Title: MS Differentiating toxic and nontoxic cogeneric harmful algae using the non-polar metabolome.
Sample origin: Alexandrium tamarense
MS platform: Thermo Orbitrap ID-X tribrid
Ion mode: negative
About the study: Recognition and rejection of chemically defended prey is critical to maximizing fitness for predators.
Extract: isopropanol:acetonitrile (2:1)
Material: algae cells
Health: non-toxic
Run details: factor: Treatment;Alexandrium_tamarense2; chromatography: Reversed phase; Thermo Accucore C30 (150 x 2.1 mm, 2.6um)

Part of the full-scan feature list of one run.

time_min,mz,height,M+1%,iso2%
5.22,845.630,2.1e5,53,-
5.22,853.554,2.0e5,71,-
5.22,705.512,1.6e5,-,-
5.22,705.579,1.4e5,36,-
5.22,355.019,1.4e5,-,-
5.23,749.534,3.3e5,52,-
5.23,800.553,2.4e5,-,-
5.23,695.503,2.2e5,35,-
5.23,537.490,2.0e5,35,-
5.23,844.571,2.0e5,51,-
5.23,571.497,1.8e5,40,-
5.23,731.594,1.5e5,69,-
5.23,705.640,1.5e5,41,-
5.23,577.520,1.4e5,-,-
5.23,469.030,1.2e5,-,-
5.23,1071.628,1.2e5,86,-
5.23,509.495,1.1e5,-,-
5.24,1253.974,6.6e5,84,40
5.24,1279.974,4.2e5,83,34
5.24,638.536,1.4e5,-,-
5.24,989.673,1.1e5,-,-
5.25,1066.655,3.5e5,77,30
5.25,625.460,3.0e5,-,-
5.25,1225.981,2.9e5,69,38
5.25,1035.643,1.6e5,89,-
5.25,1050.582,1.2e5,-,-
5.25,523.511,1.1e5,-,-
5.25,1019.664,1.1e5,-,-
5.25,727.494,1.1e5,-,-
5.26,1252.977,1.8e5,-,-
5.26,1626.109,1.6e5,-,-
5.26,773.557,1.4e5,-,-
5.26,653.500,1.4e5,-,-
5.26,667.515,1.3e5,-,-
5.26,843.537,1.1e5,67,-
5.27,736.535,5.4e5,42,-
5.27,855.636,4.5e5,46,-
5.27,622.541,2.1e5,46,-
5.27,580.494,1.3e5,-,-
5.27,858.548,1.3e5,-,-
5.28,1490.059,1.7e5,118,102
5.28,706.563,1.5e5,54,-
5.29,1699.093,3.5e5,75,64
5.29,746.487,3.4e5,-,-
5.29,969.556,2.7e5,75,-
5.29,173.435,2.7e5,-,-
5.29,764.581,2.1e5,-,-
5.29,945.649,1.6e5,-,-
5.29,1627.112,1.6e5,69,-
5.29,749.466,1.4e5,-,-
5.29,945.203,1.3e5,-,-
5.29,782.525,6.1e5,44,8
5.29,658.518,4.4e5,47,31
5.29,628.552,2.1e5,65,-
5.29,1542.024,2.0e5,130,-
5.29,952.518,1.8e5,-,-
5.29,997.519,1.6e5,-,-
5.29,1041.509,1.4e5,52,-
5.29,968.546,1.3e5,-,-
5.29,685.537,1.2e5,-,-
5.30,1577.079,6.6e5,108,97
5.30,1837.066,3.4e5,66,44
5.30,1931.055,1.6e5,-,-
5.30,1090.507,1.4e5,-,-
5.31,1570.036,5.6e5,110,82
5.31,773.499,1.8e5,-,-
5.31,1836.062,1.8e5,-,-
5.31,961.962,1.1e5,-,-
5.32,801.565,3.6e5,38,-
5.32,173.436,2.2e5,-,-
5.32,1027.493,1.3e5,93,-
5.33,1725.109,3.8e5,166,109
5.33,664.309,2.3e5,37,-
5.33,971.521,2.1e5,-,-
5.33,1132.826,2.0e5,74,-
5.33,1382.771,1.9e5,68,-
5.33,1089.505,1.6e5,-,-
5.33,691.661,1.3e5,-,-
5.34,1517.057,1.8e5,137,-
5.34,1696.085,1.5e5,115,-
5.34,1878.055,1.2e5,91,-
5.35,884.564,3.2e5,65,-
5.35,1479.042,2.4e5,101,83
5.35,722.503,2.0e5,45,-
5.35,704.515,1.8e5,-,-
5.35,598.497,1.5e5,-,-
5.35,687.614,1.1e5,-,-
5.35,831.559,1.1e5,-,-
5.36,676.513,2.3e5,45,-
5.36,988.710,1.2e5,-,-
5.36,951.514,1.1e5,-,-
5.37,694.563,6.2e5,60,12
5.37,1354.005,4.5e5,94,44
5.37,787.552,3.3e5,58,-
5.37,844.607,1.3e5,54,-
5.37,969.647,1.2e5,96,-
5.37,785.567,1.2e5,-,-
5.37,787.610,1.2e5,-,-
5.37,819.615,1.1e5,74,-
5.38,1380.005,2.3e5,110,45
5.38,255.233,2.0e5,-,-
5.38,1059.715,1.7e5,64,-
5.38,560.481,1.6e5,50,34
5.38,986.558,1.5e5,-,-
5.38,621.582,1.2e5,-,-
5.38,759.615,1.2e5,-,-
5.39,775.558,5.0e5,48,-
5.39,796.503,2.4e5,-,-
5.39,667.515,2.3e5,-,-
5.39,879.636,1.5e5,66,-
5.39,923.509,1.4e5,-,-
5.39,684.487,1.3e5,-,-
5.39,965.673,1.2e5,64,-
5.39,1466.974,1.1e5,-,-
5.39,521.495,1.1e5,-,-
5.40,799.483,6.4e5,47,16
5.40,1121.934,4.0e5,77,29
5.40,691.515,3.0e5,43,-
5.40,159.975,2.5e5,-,-
5.40,929.492,1.6e5,55,-
5.40,694.524,1.6e5,-,-
5.40,580.531,1.3e5,-,-
5.40,989.673,1.2e5,-,-
5.40,846.634,1.2e5,-,-
5.40,1496.042,1.2e5,-,-
5.40,616.507,1.2e5,-,-
5.40,946.653,1.2e5,-,-
5.40,740.514,1.0e5,-,-
5.41,255.233,3.3e5,-,-
5.41,507.443,2.4e5,53,-
5.41,1020.666,1.8e5,-,-
5.41,897.662,1.6e5,78,-
5.41,1042.584,1.5e5,-,-
5.41,527.433,1.5e5,-,-
5.41,985.542,1.3e5,-,-
5.41,865.486,1.1e5,-,-
5.41,1037.512,4.4e5,72,31
5.41,991.506,3.7e5,71,26
5.41,947.678,2.2e5,59,-
5.41,923.518,1.5e5,-,-
5.41,1059.493,1.5e5,73,-
5.41,924.507,1.5e5,44,-
5.41,1894.052,1.4e5,137,107
5.41,797.631,1.2e5,-,-
5.41,1275.889,1.2e5,121,-
5.42,869.561,4.4e5,56,-
5.42,172.830,1.3e5,-,-
5.42,1405.952,1.2e5,111,98
5.43,791.545,3.1e5,51,41
5.43,959.496,1.9e5,88,51
5.43,915.551,1.7e5,46,-
5.43,170.833,1.6e5,-,-
5.43,1147.950,1.6e5,65,-
5.43,757.562,1.2e5,-,-
5.43,693.531,1.2e5,-,-
5.43,717.531,1.1e5,-,-
5.43,779.725,1.1e5,-,-
5.44,1352.028,5.8e5,98,47
5.44,1007.865,2.8e5,81,-
5.44,168.836,1.3e5,-,-
5.44,743.583,1.3e5,44,-
5.44,691.500,1.2e5,-,-
5.45,983.539,5.5e5,75,-
5.45,367.358,4.2e5,27,-
5.45,1041.582,2.9e5,-,-
5.45,913.534,1.2e5,-,-
5.45,1007.683,1.2e5,-,-
5.45,594.510,1.1e5,47,-
5.46,1033.881,4.8e5,69,36
5.46,467.284,4.3e5,22,-
5.46,691.599,3.7e5,55,-
5.46,1380.022,2.0e5,80,-
5.46,1634.067,2.0e5,135,-
5.46,735.589,1.5e5,-,-
5.46,1163.381,1.4e5,45,-
5.46,789.625,1.2e5,-,-
5.46,1566.968,1.1e5,-,-
5.47,995.663,3.2e5,61,-
5.47,1019.663,2.6e5,-,-
5.47,858.595,2.4e5,51,-
5.47,1406.019,1.5e5,-,-
5.48,1378.044,6.4e5,72,34
5.48,844.571,1.9e5,63,-
5.48,887.626,1.5e5,-,-
5.49,825.498,5.5e5,47,15
5.49,717.615,2.3e5,40,-
5.49,1041.704,1.4e5,49,-
5.50,823.515,2.3e5,50,-
5.50,1273.874,1.7e5,106,-
5.50,1504.091,1.4e5,117,81
5.50,1432.036,1.3e5,82,-
5.50,1619.039,1.3e5,50,-
5.50,1009.699,1.2e5,68,-
5.50,858.623,1.1e5,67,-
5.50,537.490,1.1e5,-,-
5.51,827.539,4.2e5,62,30
5.51,248.961,2.2e5,-,-
5.51,1406.037,1.9e5,111,61
5.51,707.656,1.4e5,64,-
5.51,993.704,1.1e5,-,-
5.52,881.575,5.9e5,69,19
5.52,880.579,1.6e5,-,-
5.52,577.520,1.1e5,-,-
5.52,951.546,1.8e5,-,-
5.53,858.548,1.8e5,46,-
5.53,595.542,1.7e5,38,-
5.53,821.630,1.4e5,-,-
5.54,694.563,4.3e5,-,-
5.54,952.550,2.9e5,-,-
5.55,218.989,1.1e5,-,-
5.57,695.566,2.3e5,-,-
5.57,337.029,1.1e5,-,-
5.57,483.009,1.1e5,-,-
5.58,719.594,4.9e5,41,21
5.58,697.468,4.0e5,49,-
5.58,1009.555,3.2e5,86,-
5.58,823.609,1.5e5,-,-
5.58,696.471,1.1e5,-,-
5.59,691.500,5.2e5,38,-
5.59,759.578,1.9e5,59,-
5.59,799.582,1.7e5,-,-
5.59,956.530,1.7e5,-,-
5.60,789.565,5.5e5,39,-
5.60,745.610,4.3e5,51,-
5.60,986.540,3.1e5,68,-
5.60,957.683,2.1e5,48,-
5.60,645.495,1.7e5,35,-
5.60,1152.946,1.6e5,-,-
5.60,745.599,1.4e5,-,-
5.61,585.473,3.3e5,44,-
5.61,1179.942,2.7e5,86,33
5.61,757.563,1.4e5,72,-
5.61,1725.271,1.3e5,-,-
5.61,672.534,1.1e5,-,-
5.62,1018.513,3.7e5,68,-
5.62,787.594,3.5e5,57,-
5.62,815.641,1.2e5,51,-
5.63,674.503,1.7e5,46,-
5.63,773.558,1.3e5,-,-
5.63,855.636,1.2e5,-,-
5.63,1205.957,1.1e5,112,45
5.63,971.566,1.1e5,-,-
5.63,523.511,1.1e5,-,-
5.64,881.652,4.0e5,50,25
5.64,1179.958,3.6e5,87,37
5.64,998.551,3.1e5,98,-
5.64,942.660,2.8e5,68,32
5.64,733.610,2.5e5,-,-
5.64,991.688,2.1e5,-,-
5.64,610.541,2.1e5,42,-
5.64,1011.571,1.4e5,65,-
5.64,931.523,1.1e5,62,-
5.64,805.620,2.9e5,53,19
5.64,535.474,2.1e5,-,-
5.64,997.694,1.5e5,97,28
5.64,735.687,1.3e5,-,-
5.64,665.500,1.1e5,68,-
5.65,1860.380,3.9e5,123,76
5.65,551.506,1.2e5,-,-
5.65,1353.832,1.2e5,71,-
5.65,892.660,1.1e5,-,-
5.67,1205.974,4.9e5,75,32
5.67,841.656,1.4e5,-,-
5.67,734.614,1.2e5,-,-
5.67,1177.982,1.2e5,75,-
5.68,759.626,3.8e5,47,-
5.68,981.524,3.8e5,73,-
5.68,809.594,2.6e5,47,-
5.68,987.561,2.4e5,-,-
5.68,847.646,2.4e5,74,-
5.68,691.552,2.2e5,39,-
5.68,970.563,2.0e5,-,-
5.68,907.667,1.9e5,47,-
5.68,1231.973,1.8e5,95,43
5.68,747.687,1.6e5,-,-
5.68,691.515,1.5e5,58,-
5.68,750.550,1.5e5,56,-
5.68,1088.664,1.5e5,83,-
5.68,891.657,1.4e5,-,-
5.68,1204.977,1.3e5,-,-
5.68,842.660,1.3e5,-,-
5.69,745.578,5.7e5,64,-
5.69,1006.003,5.1e5,63,22
5.69,293.176,3.8e5,-,-
5.69,737.536,3.3e5,51,-
5.69,691.599,1.5e5,-,-
5.69,661.505,1.5e5,59,-
5.69,992.692,1.4e5,-,-
5.69,947.664,1.3e5,70,-
5.69,752.588,1.3e5,-,-
5.69,969.524,1.3e5,-,-
5.69,1765.952,1.2e5,-,-
5.70,515.472,4.0e5,41,38
5.70,703.661,1.6e5,53,-
5.70,691.661,1.3e5,59,-
5.70,542.491,1.2e5,-,-
5.70,727.507,1.1e5,67,-
5.71,1018.531,5.1e5,67,27
5.71,595.542,3.4e5,36,-
5.71,708.578,2.7e5,52,-
5.71,593.487,2.6e5,35,-
5.71,807.578,2.4e5,43,-
5.71,1247.311,2.2e5,-,-
5.71,971.664,1.4e5,-,-
5.71,849.577,1.1e5,-,-
5.72,663.629,6.2e5,50,-
5.72,705.512,5.3e5,43,-
5.72,896.509,3.8e5,35,-
5.72,1248.311,3.0e5,88,53
5.72,565.405,2.7e5,37,-
5.72,1374.011,2.3e5,101,64
5.72,751.584,2.3e5,-,-
5.72,1045.680,2.0e5,-,-
5.72,705.677,1.9e5,46,-
5.72,781.543,1.8e5,63,-
5.72,869.628,1.6e5,68,-
5.72,591.404,1.6e5,45,-
5.72,687.520,1.5e5,53,-
5.72,1135.735,1.5e5,69,-
5.72,795.563,1.3e5,-,-
5.72,547.399,1.2e5,-,-
5.72,590.408,1.2e5,-,-
5.72,704.516,1.1e5,-,-
5.73,731.528,5.2e5,54,-
5.73,639.477,2.3e5,53,-
5.73,405.017,1.5e5,-,-
5.73,730.531,1.5e5,-,-
5.73,845.588,1.3e5,-,-
5.73,767.571,1.2e5,-,-
5.73,717.615,1.1e5,-,-
5.74,633.619,5.5e5,46,-
5.74,723.484,1.6e5,53,-
5.74,891.578,1.2e5,86,-
5.76,1832.049,4.1e5,109,-
5.76,961.495,1.5e5,66,-
5.76,628.552,1.5e5,43,-
5.76,905.652,1.2e5,-,-
5.76,1626.063,1.1e5,135,95
5.76,848.348,5.0e5,45,-
5.76,691.501,2.0e5,-,-
5.76,799.515,1.6e5,41,-
5.76,937.534,1.3e5,-,-
5.76,938.537,1.3e5,55,-
5.76,383.014,1.2e5,-,-
5.77,1097.517,4.7e5,99,32
5.77,973.511,2.6e5,78,45
5.77,1119.515,1.4e5,85,-
5.77,1672.914,1.2e5,124,99
5.77,696.539,1.1e5,60,-
5.77,773.500,1.1e5,-,-
5.80,757.543,1.6e5,71,-
5.80,1549.083,1.6e5,98,58
5.80,173.435,1.2e5,-,-
5.81,724.519,6.2e5,42,-
5.81,678.529,5.5e5,54,-
5.81,600.512,2.5e5,36,33
5.81,778.560,1.4e5,42,-
5.81,1027.602,1.2e5,-,-
5.82,988.710,2.7e5,64,19
5.82,715.532,1.2e5,63,-
5.83,749.605,4.4e5,43,-
5.83,825.604,2.9e5,-,-
5.83,799.582,2.2e5,62,21
5.84,749.499,6.4e5,44,-
5.84,789.565,4.6e5,45,15
5.84,748.503,1.6e5,-,-
5.84,1576.048,1.1e5,80,-
5.84,872.564,1.1e5,-,-
5.85,857.652,1.4e5,60,-
5.85,796.540,1.2e5,-,-
5.86,826.608,1.7e5,-,-
5.87,967.508,4.3e5,86,21
5.87,987.561,3.7e5,33,-
5.87,775.621,3.5e5,55,-
5.87,921.503,2.3e5,68,-
5.87,1009.555,2.3e5,57,-
5.87,981.524,2.2e5,63,-
5.87,1284.004,2.0e5,83,51
5.87,821.630,1.9e5,40,-
5.87,1257.008,1.6e5,-,-
5.87,750.550,1.4e5,51,-
5.87,729.510,1.2e5,-,-
5.87,608.526,1.1e5,-,-
5.87,949.681,1.1e5,55,-
5.88,637.505,4.7e5,47,-
5.88,551.517,2.8e5,39,-
5.88,1017.523,1.1e5,-,-
5.88,248.961,4.3e5,-,-
5.88,997.678,2.9e5,83,22
5.88,627.476,2.3e5,35,-
5.88,672.534,1.9e5,36,-
5.88,897.662,1.2e5,-,-
5.88,1230.012,1.2e5,-,-
5.89,1086.518,1.5e5,83,-
5.89,397.889,1.5e5,-,-
5.89,156.981,1.4e5,-,-
5.90,159.975,3.2e5,-,-
5.90,907.667,2.0e5,66,-
5.90,699.568,1.2e5,-,-
5.91,657.531,1.3e5,-,-
